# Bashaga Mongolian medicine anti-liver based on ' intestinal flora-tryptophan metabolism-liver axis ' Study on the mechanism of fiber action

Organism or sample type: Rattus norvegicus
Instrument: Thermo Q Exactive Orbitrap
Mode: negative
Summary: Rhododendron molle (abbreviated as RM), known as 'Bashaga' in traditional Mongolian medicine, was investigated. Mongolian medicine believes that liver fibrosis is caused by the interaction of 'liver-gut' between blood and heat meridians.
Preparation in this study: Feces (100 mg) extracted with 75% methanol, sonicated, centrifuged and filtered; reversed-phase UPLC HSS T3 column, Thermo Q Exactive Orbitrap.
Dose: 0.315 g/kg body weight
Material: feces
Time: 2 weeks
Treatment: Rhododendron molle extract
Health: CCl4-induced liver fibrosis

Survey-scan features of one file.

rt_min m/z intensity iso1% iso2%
9.99 215.0011 4.8e4 - -
10.03 490.2784 5.3e5 30 -
10.03 471.3473 3.3e5 27 -
10.03 312.2542 3.2e5 - -
10.03 498.3434 2.6e5 - -
10.03 594.3767 1.7e5 - -
10.03 427.2960 1.2e5 - -
10.03 399.1835 9.0e4 - -
10.03 509.3841 6.2e4 - -
10.03 535.2726 6.2e4 - -
10.03 603.4254 5.5e4 - -
10.03 387.2905 5.1e4 - -
10.03 333.1353 3.8e4 - -
10.06 453.1947 6.0e5 27 -
10.06 297.2431 4.9e5 19 -
10.06 471.3106 3.9e5 32 -
10.06 523.3039 3.2e5 37 -
10.06 401.1422 2.9e5 32 -
10.06 372.2575 2.7e5 19 -
10.06 564.3140 2.4e5 29 -
10.06 547.3257 9.3e4 - -
10.06 501.3210 7.8e4 - -
10.06 555.2413 7.3e4 - -
10.06 120.8954 4.6e4 - -
10.06 413.8810 3.7e4 - -
10.06 265.0563 3.1e4 - -
10.10 321.2432 4.9e4 - -
10.10 432.3198 3.8e4 - -
10.10 512.2983 3.8e4 - -
10.10 517.0561 3.0e4 - -
10.13 564.3380 5.1e5 26 -
10.13 701.4306 3.4e5 47 -
10.13 537.3200 1.9e5 39 -
10.13 501.3429 1.4e5 - -
10.13 415.2852 9.9e4 - -
10.13 416.2887 5.5e4 - -
10.13 163.9125 4.9e4 - -
10.13 396.8906 4.8e4 - -
10.13 619.2773 4.2e4 - -
10.13 351.2903 3.4e4 - -
10.13 472.3281 3.0e4 - -
10.17 577.3590 3.9e5 - -
10.17 406.1449 3.3e5 - -
10.17 374.2697 2.5e5 - -
10.17 475.3425 1.4e5 - -
10.17 235.8434 4.3e4 - -
10.17 606.4448 3.9e4 - -
10.21 444.3113 4.7e5 32 -
10.21 299.2588 4.5e5 - -
10.21 461.3270 3.1e5 25 -
10.21 462.1197 3.0e5 - -
10.21 399.1839 2.7e5 - -
10.21 607.4575 2.4e5 55 -
10.21 520.3685 2.4e5 - -
10.21 149.9933 1.7e5 - -
10.21 396.1158 1.6e5 - -
10.21 447.3111 1.2e5 - -
10.21 393.1370 9.8e4 - -
10.21 639.4831 7.7e4 - -
10.21 138.8888 7.5e4 - -
10.21 157.9695 6.1e4 - -
10.21 533.2939 4.8e4 - -
10.21 225.1490 4.7e4 - -
10.21 673.5396 4.5e4 - -
10.21 100.9245 4.4e4 - -
10.24 608.3742 5.9e5 - -
10.24 555.2776 5.6e5 - -
10.24 118.9255 3.1e5 - -
10.24 354.1500 3.0e5 - -
10.24 407.2024 2.1e5 - -
10.24 391.3059 1.5e5 - -
10.24 441.2312 1.5e5 16 -
10.24 411.1452 1.4e5 - -
10.24 382.2956 1.1e5 - -
10.24 571.2727 9.2e4 - -
10.24 609.4712 8.4e4 - -
10.24 489.2309 5.8e4 - -
10.24 443.3163 5.7e4 - -
10.24 561.2519 5.7e4 - -
10.24 553.3190 5.2e4 - -
10.24 629.4387 4.9e4 - -
10.24 136.8975 4.8e4 - -
10.28 370.2206 4.6e5 20 -
10.28 457.3319 3.7e5 - -
10.28 421.2180 2.5e5 - -
10.28 340.1706 2.5e5 - -
10.28 410.2729 2.1e5 - -
10.28 440.2105 1.9e5 - -
10.28 458.3355 1.8e5 - -
10.28 384.1608 1.4e5 - -
10.28 459.3480 1.1e5 - -
10.28 535.3475 1.0e5 - -
10.28 425.1612 8.8e4 - -
10.28 115.9150 7.0e4 - -
10.28 186.9330 5.4e4 - -
10.28 157.9301 5.3e4 - -
10.28 411.1848 4.7e4 - -
10.28 147.9618 4.7e4 - -
10.28 234.1576 4.5e4 - -
10.28 339.9658 4.3e4 - -
10.28 233.0062 4.0e4 - -
10.31 473.3269 4.1e5 - -
10.31 453.1945 2.4e5 - -
10.31 368.1655 1.9e5 - -
10.31 129.0180 5.9e4 - -
10.31 352.2854 4.8e4 - -
10.31 125.9276 3.7e4 - -
10.35 130.0398 4.4e4 - -
10.35 285.8410 3.7e4 - -
10.35 238.9312 3.7e4 - -
10.35 491.3197 3.5e4 - -
10.39 473.3633 4.8e5 36 -
10.39 326.2697 4.7e5 - -
10.39 526.2780 3.9e5 - -
10.39 463.2831 3.7e5 29 -
10.39 118.9255 3.5e5 - -
10.39 626.2030 2.9e5 - -
10.39 346.1004 2.9e5 - -
10.39 412.1043 2.3e5 - -
10.39 540.2171 2.2e5 - -
10.39 577.2757 2.0e5 - -
10.39 325.1321 1.6e5 - -
10.39 461.3632 1.5e5 - -
10.39 217.8532 1.5e5 - -
10.39 339.1265 1.2e5 - -
10.39 199.8501 1.2e5 - -
10.39 535.3089 8.8e4 - -
10.39 415.3213 7.0e4 - -
10.39 557.2199 6.6e4 - -
10.39 587.4305 5.7e4 - -
10.39 457.2956 5.4e4 - -
10.39 365.1404 4.8e4 - -
10.39 202.8565 4.6e4 - -
10.42 356.1293 3.7e5 19 -
10.42 106.0396 2.8e5 - -
10.42 304.9368 1.5e5 11 -
10.42 214.8586 7.4e4 - -
10.42 191.1068 5.0e4 - -
10.42 238.8353 4.8e4 - -
10.42 200.8506 3.7e4 - -
10.42 131.0700 3.6e4 - -
10.46 386.2909 4.3e5 - -
10.46 256.8459 3.0e5 30 -
10.46 475.3422 2.3e5 - -
10.46 431.3162 2.2e5 - -
10.46 327.2901 1.7e5 - -
10.46 715.3898 1.6e5 - -
10.46 338.2696 1.2e5 24 -
10.46 338.7606 6.0e4 - -
10.46 531.2412 5.4e4 - -
10.46 543.3755 5.1e4 - -
10.46 316.7785 4.7e4 - -
10.46 257.8562 4.7e4 - -
10.46 218.8519 4.5e4 - -
10.46 152.8854 3.8e4 - -
10.46 536.4026 3.7e4 - -
10.46 459.3108 3.7e4 - -
10.46 411.8803 3.2e4 - -
10.46 574.4499 3.2e4 - -
10.49 378.3011 3.0e5 - -
10.49 453.3946 1.8e5 37 -
10.49 478.2262 8.8e4 - -
10.49 229.9154 4.9e4 - -
10.49 780.5431 4.8e4 - -
10.49 260.9160 4.4e4 - -
10.49 265.0563 3.3e4 - -
10.49 227.9059 3.2e4 - -
10.49 338.0005 3.2e4 - -
10.49 493.3343 3.2e4 - -
10.53 512.1351 1.5e5 - -
10.53 366.3008 8.6e4 - -
10.53 497.2939 8.6e4 - -
10.53 705.5291 6.1e4 - -
10.53 573.4223 5.4e4 - -
10.53 211.9137 4.1e4 - -
10.53 460.3512 4.1e4 - -
10.53 145.0496 3.5e4 - -
10.56 559.4070 3.2e5 - -
10.56 447.3474 1.8e5 22 -
10.56 419.3172 1.7e5 - -
10.56 573.2885 1.5e5 48 -
10.56 365.2305 8.9e4 - -
10.56 382.2205 7.2e4 - -
10.56 425.1633 6.6e4 - -
10.56 207.1019 3.3e4 - -
10.60 491.2102 3.3e5 - -
10.60 433.3313 2.6e5 - -
10.60 488.2104 1.7e5 - -
10.60 399.1836 1.3e5 - -
10.60 427.2150 1.2e5 - -
10.60 431.1921 1.1e5 - -
10.60 397.1680 1.1e5 - -
10.60 502.2450 8.5e4 - -
10.60 535.2729 8.1e4 - -
10.60 553.3197 7.3e4 - -
10.60 427.1789 7.1e4 - -
10.60 383.1528 6.7e4 - -
10.60 527.3039 5.8e4 - -
10.60 511.2736 5.7e4 - -
10.60 342.8722 5.5e4 - -
